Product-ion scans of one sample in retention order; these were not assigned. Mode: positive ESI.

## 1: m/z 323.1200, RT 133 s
323.121 100
123.118 4
66.074 3
160.815 3

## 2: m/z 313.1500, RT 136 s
120.081 100
268.096 22
286.111 10
121.085 10
166.088 9
181.085 2
250.940 2
95.086 2
84.960 2
123.118 2
202.110 2
56.949 1

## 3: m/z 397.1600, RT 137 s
397.160 100
361.183 4
362.190 1

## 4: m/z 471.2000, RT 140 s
471.197 100
435.219 5
156.079 4
311.079 4
108.044 4
353.092 3
156.013 1
124.041 1
436.233 1
254.105 1
85.029 1

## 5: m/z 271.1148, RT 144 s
271.114 100
85.029 1

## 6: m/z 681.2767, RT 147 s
152.070 100
429.165 80
285.122 74
267.117 34
224.107 27
286.128 22
430.169 20
284.132 15
301.158 13
266.121 11
411.162 10
348.127 6
102.055 6
153.076 6
101.024 5
268.120 4
124.077 4
239.120 4
383.166 4
231.078 3
570.138 3
395.268 3

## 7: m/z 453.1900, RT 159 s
453.186 100
156.078 7
413.270 4
307.227 3
253.066 3
153.023 3
256.088 3
260.139 3
153.010 3
82.960 2

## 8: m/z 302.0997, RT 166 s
256.100 100
255.113 54
302.101 53
194.941 20
257.099 20
228.105 16
283.111 14
284.096 14
162.057 13
212.954 12
214.088 6
263.907 6
112.100 4
227.121 4
241.099 4
180.103 4
102.092 4
123.118 4
226.895 4
217.957 4
202.109 3
242.104 3

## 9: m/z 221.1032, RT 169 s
199.997 100
176.981 99
90.977 55
174.985 29
194.993 15
198.003 6
175.029 5
205.134 4
176.185 4
72.081 4
84.960 4

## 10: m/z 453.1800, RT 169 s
453.186 100
413.269 7
58.961 4
198.228 4

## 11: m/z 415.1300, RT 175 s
415.125 100
347.863 23
375.860 21
393.865 7
365.871 5
262.043 5
86.097 4
64.008 4
70.017 4

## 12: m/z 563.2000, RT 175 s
563.199 100
527.230 5
389.236 3
345.196 3
331.766 3
225.809 3
212.048 2
179.212 2
99.081 2
53.966 2

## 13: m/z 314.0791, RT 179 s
156.077 100
158.007 77
314.079 48
108.044 46
157.081 23
245.103 21
92.049 18
159.010 13
158.081 12
156.011 12
109.048 11
220.018 10
157.015 9
246.106 8
247.108 7
155.069 6
68.050 5
110.060 5
268.096 4
173.058 4
127.050 3
154.061 3

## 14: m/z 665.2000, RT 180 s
333.062 100
323.100 13
334.070 12
355.049 8
355.132 4
283.111 3
335.063 3
301.122 3
214.217 2
498.352 2
525.764 2
650.191 2
293.732 2
289.158 2
190.155 2
56.904 2
69.892 2

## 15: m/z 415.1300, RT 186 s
415.126 100
299.144 94
300.147 30
347.865 25
375.860 19
393.870 7
137.031 5
181.089 4
186.010 4
191.110 4
401.035 4
55.940 3

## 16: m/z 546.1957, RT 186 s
441.126 100
459.135 69
190.955 37
172.945 31
213.972 23
442.133 14
195.961 14
477.158 13
423.119 9
220.916 8
392.804 7
89.060 7
361.173 6
141.996 6
61.893 6
500.173 6
59.919 5

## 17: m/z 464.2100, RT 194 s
288.159 100
203.070 72
297.122 62
464.217 45
253.195 39
289.166 24
271.210 18
447.245 16
137.061 13
298.128 13
159.118 7
119.087 4
81.070 4
104.062 4
202.110 4
134.846 3
56.045 3
62.898 3

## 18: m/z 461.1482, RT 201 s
415.143 100
341.105 29
416.146 28
131.001 10
342.115 8
112.992 7
149.014 6
225.046 5
417.155 5
397.138 3
285.083 2
323.100 2
287.201 1
359.120 1
81.071 1
124.114 1

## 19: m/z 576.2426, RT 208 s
471.172 100
489.183 56
172.943 49
190.953 34
472.176 31
453.171 20
195.962 19
490.195 16
213.973 14
435.157 11
154.932 8
81.070 4
86.097 4
522.673 4
319.324 4
549.645 4
473.176 4
213.955 4
255.213 3
387.132 3
121.102 3
282.233 3

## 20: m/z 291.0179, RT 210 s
133.065 100
160.060 92
132.065 48
268.002 32
55.935 21
210.001 15
228.011 14
224.016 14
286.017 13
183.014 13
134.070 10
194.005 10
223.979 9
268.027 6
86.060 4
114.056 4
225.046 4
224.038 4
269.006 3
81.071 3
237.151 3
165.003 3

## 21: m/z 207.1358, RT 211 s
84.960 100
143.997 40
102.970 20
125.986 16
120.981 9
207.136 5
162.007 4
115.964 3
203.938 2
184.969 2
185.930 1
191.073 1
167.014 1
138.992 1

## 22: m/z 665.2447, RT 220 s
188.071 100
315.138 85
315.101 67
233.091 36
333.108 18
269.096 15
316.111 14
316.142 13
189.074 12
291.097 12
297.091 9
443.155 9
101.024 9
205.100 9
187.089 8
162.057 8
215.085 8
160.077 8
232.087 6
234.097 5
189.104 5
146.061 5

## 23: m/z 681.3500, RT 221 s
192.102 100
266.101 59
194.118 37
220.097 27
303.169 26
204.105 24
166.089 22
193.108 17
317.190 16
264.090 16
389.177 15
301.158 14
190.088 12
343.169 8
333.148 7
248.094 7
344.177 7
315.102 6
511.207 5
317.114 5
178.088 5
391.191 5

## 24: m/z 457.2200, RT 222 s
457.219 100
133.067 11
142.941 10
81.071 8
347.864 8
202.109 8
123.118 7
184.136 7
114.085 7
269.029 7
84.081 7
102.093 6
57.070 5
56.987 5
62.955 5

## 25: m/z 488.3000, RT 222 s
443.140 100
425.131 40
172.943 28
444.153 25
488.307 23
407.127 20
190.956 18
327.167 8
195.961 8
345.177 8
123.118 7
363.189 7
125.883 5
431.438 5
213.970 5
184.136 4
321.208 4
426.138 4
156.202 4
124.904 4
306.702 4
123.102 4

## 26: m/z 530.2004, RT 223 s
443.141 100
172.943 42
190.953 38
425.130 35
195.959 30
444.144 27
213.969 26
407.119 15
154.932 13
426.133 10
345.173 9
363.184 8
327.162 8
445.140 7
466.167 5
408.123 4
56.965 4
484.169 4
136.923 3
448.148 3
346.177 3
427.139 2

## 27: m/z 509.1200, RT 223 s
270.197 100
121.101 41
199.112 37
271.206 23
255.176 6
242.206 5
213.972 5
445.151 5
172.944 4
214.175 4
347.137 4
194.992 4
444.150 4
202.111 4

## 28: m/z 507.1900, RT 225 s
443.142 100
270.197 75
172.945 52
190.953 38
425.138 34
121.103 31
213.972 31
195.961 24
345.140 22
199.115 20
444.147 16
213.933 10
231.983 9
345.178 9
172.930 8
115.965 8
407.126 7
133.976 7
214.967 6
116.880 6
213.130 6
329.124 6

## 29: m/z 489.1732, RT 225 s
443.141 100
172.943 29
425.130 27
190.956 24
444.152 18
345.180 13
407.124 12
195.959 7
363.188 6
202.110 5
327.167 5
445.145 4
426.139 4
352.297 3
123.043 3
278.057 3
212.136 3
147.099 3
175.144 3
99.083 3

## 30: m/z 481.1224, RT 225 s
270.197 100
121.102 26
271.205 22
199.114 19
164.922 18
81.071 18
447.354 6
147.119 6
242.205 6
142.940 6
171.118 6
252.191 5
189.024 5
122.105 5
213.002 5
213.167 4

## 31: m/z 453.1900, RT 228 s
453.190 100
142.939 66
413.271 24
123.118 10
84.081 10
62.008 7

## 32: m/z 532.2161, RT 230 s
172.943 100
190.953 87
195.959 86
213.969 76
445.156 74
154.934 26
427.146 25
486.184 23
446.159 21
347.195 8
258.233 7
257.229 7
365.207 7
136.923 6
468.179 6
177.949 5
56.965 4
428.151 4
487.191 4
409.139 4
174.941 3
208.967 3

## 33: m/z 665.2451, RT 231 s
188.071 100
315.138 96
315.101 92
233.092 53
511.199 29
333.108 28
443.146 27
269.092 24
205.097 24
172.076 21
316.142 20
187.087 19
316.105 17
291.102 14
232.087 14
162.057 14
229.101 13
101.024 13
189.077 13
215.085 13
529.217 12
341.118 12

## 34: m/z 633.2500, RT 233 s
299.138 100
300.141 30
429.166 19
411.160 5
427.154 4
164.096 4
633.259 4
323.370 4
615.246 3
207.115 3
351.138 3
327.137 3
148.077 3
407.472 3
317.116 3
284.121 3
285.125 3
516.611 3
333.124 3
190.089 3
286.131 2
237.886 2

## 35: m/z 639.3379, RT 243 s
253.194 100
271.205 41
254.197 19
447.245 17
448.250 10
272.209 8
253.170 6
173.134 6
409.278 5
147.118 4
81.071 4
427.289 3
347.228 3
428.291 3
445.302 3
197.132 3
190.086 3
107.876 3
277.144 3
171.833 2
56.083 2

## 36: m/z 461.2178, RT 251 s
267.173 100
285.184 87
215.110 32
133.066 28
286.193 23
197.098 17
268.180 11
225.130 9
123.117 8
216.112 7
243.141 7
209.137 6
67.991 6
201.051 5
75.940 5

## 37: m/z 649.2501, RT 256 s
299.138 100
300.146 25
264.271 18
255.116 6
341.115 5
80.869 5

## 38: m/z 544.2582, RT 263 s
485.223 100
503.231 72
439.217 57
184.074 53
486.228 52
504.237 43
483.215 26
440.224 25
224.045 7
505.252 7
84.057 5

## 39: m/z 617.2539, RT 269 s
299.138 100
255.116 31
301.122 19
283.112 17
300.145 16
202.085 6
253.137 5
315.171 5
241.100 5
358.695 5
271.146 4
368.878 4
221.221 4
111.985 4
61.011 3
164.097 3
88.042 3

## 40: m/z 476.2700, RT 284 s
133.065 100
297.137 18
337.278 15
134.069 7
159.103 7
279.125 6
95.086 5
347.238 5
135.082 4
166.846 4
129.055 3
95.951 3
81.071 3
69.070 3
54.998 3
67.089 3

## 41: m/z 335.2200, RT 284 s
335.218 100
81.070 7
317.216 6
57.071 6
126.947 6
194.877 6
116.932 5
247.206 5
95.086 5
109.102 5
123.118 5
178.797 5
68.094 4
67.055 4

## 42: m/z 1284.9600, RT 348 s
146.982 100
86.096 55
184.073 43
57.071 4
782.575 4
95.086 3
81.070 3
83.086 3
185.079 3
970.252 3
71.086 3
542.125 3
1002.754 3
621.084 3
391.129 3
617.965 3
67.055 3
753.454 3
266.746 3
74.877 2
67.887 2
99.102 2

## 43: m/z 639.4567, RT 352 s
361.232 100
639.456 88
359.216 65
362.235 18
360.220 17
361.190 5
323.199 4
621.458 4
81.071 4
95.086 4
325.212 3
622.456 2
357.205 2
279.235 2
247.094 2
623.467 1
69.071 1
343.226 1
363.241 1
217.084 1
109.102 1
263.243 1

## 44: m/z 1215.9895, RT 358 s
619.489 100
339.250 68
620.494 40
340.254 13
361.233 12
146.984 6
641.482 6
619.396 5
1121.391 2
337.238 2
621.505 2
1124.657 2
479.779 2
350.668 2
86.097 2
385.899 2
338.909 2
213.922 1

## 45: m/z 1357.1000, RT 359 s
184.073 100
86.096 13
146.982 13
185.077 5
125.001 2
60.082 2
760.597 2

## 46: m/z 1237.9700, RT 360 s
361.232 100
641.472 55
642.476 22
362.236 17
146.982 12
619.488 10
620.504 5
86.097 4
325.212 4
339.253 4
359.222 3
716.277 1
107.148 1

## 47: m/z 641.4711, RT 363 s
361.232 100
362.236 21
641.471 21
325.211 4
57.034 3
355.075 3
59.050 2
359.219 2
91.058 1
343.227 1

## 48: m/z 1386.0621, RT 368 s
146.982 100
86.096 46
184.073 23
625.528 9
81.070 4
808.590 4
95.086 4
67.055 3
603.544 3
57.070 3
185.080 2
310.202 2
60.081 2
344.359 2
138.988 2
785.722 2
97.102 2
283.111 2
69.071 2
155.190 2
85.102 2
71.086 2

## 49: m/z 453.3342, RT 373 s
187.037 100
453.334 25
188.043 12
57.070 7
71.086 4
85.102 2
89.061 1
413.272 1
228.271 1

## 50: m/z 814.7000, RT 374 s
184.073 100
86.096 11
185.077 10
125.000 4
146.982 4
60.081 2
186.080 2
104.108 1

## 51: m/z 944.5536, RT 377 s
146.982 100
86.096 48
625.515 14
808.596 10
749.525 4
81.070 4
626.533 4
67.055 3
809.593 3
109.102 3
95.086 3
85.102 3
57.071 3
592.650 3
750.526 3
446.443 2
71.074 2

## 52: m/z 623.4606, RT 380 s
343.221 100
344.225 29
325.214 8
62.982 6
378.419 5
211.973 4

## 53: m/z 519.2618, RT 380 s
519.261 100
363.172 28
307.108 19
251.046 15
364.175 10
419.234 9
308.113 5
420.247 4
57.071 3
252.054 3
365.182 2
475.303 1
184.075 1
363.130 1
264.273 1
447.354 1
309.120 1
490.395 1
90.977 1
207.815 1
241.883 1
187.038 1

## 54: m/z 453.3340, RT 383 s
187.037 100
453.333 24
188.043 11
413.271 3
57.071 2
89.060 2
83.086 2
122.053 2
333.210 2
71.087 2
138.824 2
90.978 2
129.050 2

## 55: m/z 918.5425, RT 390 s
146.982 100
86.096 39
599.507 11
81.071 4
95.086 4
856.262 3
57.071 3
684.244 3
634.281 3
71.086 3
423.266 3
266.259 2
181.158 2

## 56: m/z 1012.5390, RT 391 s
146.982 100
86.096 58
91.057 30
237.083 21
299.065 19
359.035 16
285.013 14
355.074 13
73.047 7
625.523 6
286.008 6
300.066 5
949.856 4
626.536 4
783.954 4
81.071 4
91.053 4
808.021 4
233.854 4
127.134 3
109.102 3
57.071 3

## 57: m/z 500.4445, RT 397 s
500.443 100
90.977 14
158.966 9
394.247 3
224.126 2
263.966 2
87.045 2
67.996 2

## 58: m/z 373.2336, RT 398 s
327.226 100
90.977 92
328.236 27
373.238 23
123.926 5
239.157 5
328.201 5
297.276 5
353.143 5
124.033 5

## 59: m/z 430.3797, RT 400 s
165.091 100
430.380 53
164.083 35
166.094 15
205.122 13
163.112 6
57.070 5
90.977 5
177.091 5
71.086 4
191.107 4
136.088 4
149.096 4
85.101 3
158.964 3
206.125 2
219.138 2
226.951 2
175.112 2
95.085 2
137.097 2
81.070 2

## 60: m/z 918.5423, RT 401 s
146.982 100
86.096 40
164.922 13
599.509 12
232.910 6
723.496 6
600.512 6
95.086 5
782.579 5
57.071 4
71.073 4
109.102 3
300.896 3
571.550 3
366.929 3
578.532 3
295.222 3
272.810 2
332.093 2
146.076 2
87.879 2

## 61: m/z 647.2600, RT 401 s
164.920 100
232.908 35
142.939 29
264.271 3
90.978 3
318.810 2
64.966 2
64.921 2
98.120 2
83.884 2

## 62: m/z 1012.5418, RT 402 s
146.982 100
86.096 45
625.527 13
808.598 5
81.070 5
95.086 5
910.460 4
67.055 4
80.875 4
117.876 4
463.913 4
166.008 4
614.352 4
71.073 4
169.920 3
239.008 3
188.780 3
155.900 3
75.035 3
73.990 3

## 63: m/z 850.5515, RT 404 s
146.982 100
86.096 52
184.073 51
164.923 12
599.511 11
782.581 9
723.506 8
232.912 7
577.518 6
71.086 5
95.086 5
69.071 4
600.513 4
724.512 4
97.102 3
81.071 3
83.086 3
57.071 3
783.581 3
715.743 3
300.899 2
85.102 2

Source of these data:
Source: Homo sapiens
Acquired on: Q Exactive
Preparation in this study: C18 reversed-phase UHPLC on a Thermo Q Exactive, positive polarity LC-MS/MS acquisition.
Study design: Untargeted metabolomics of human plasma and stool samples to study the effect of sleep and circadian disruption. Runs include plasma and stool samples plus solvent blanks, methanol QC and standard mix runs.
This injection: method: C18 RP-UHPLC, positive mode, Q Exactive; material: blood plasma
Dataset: ONR HumanStudy
Accession: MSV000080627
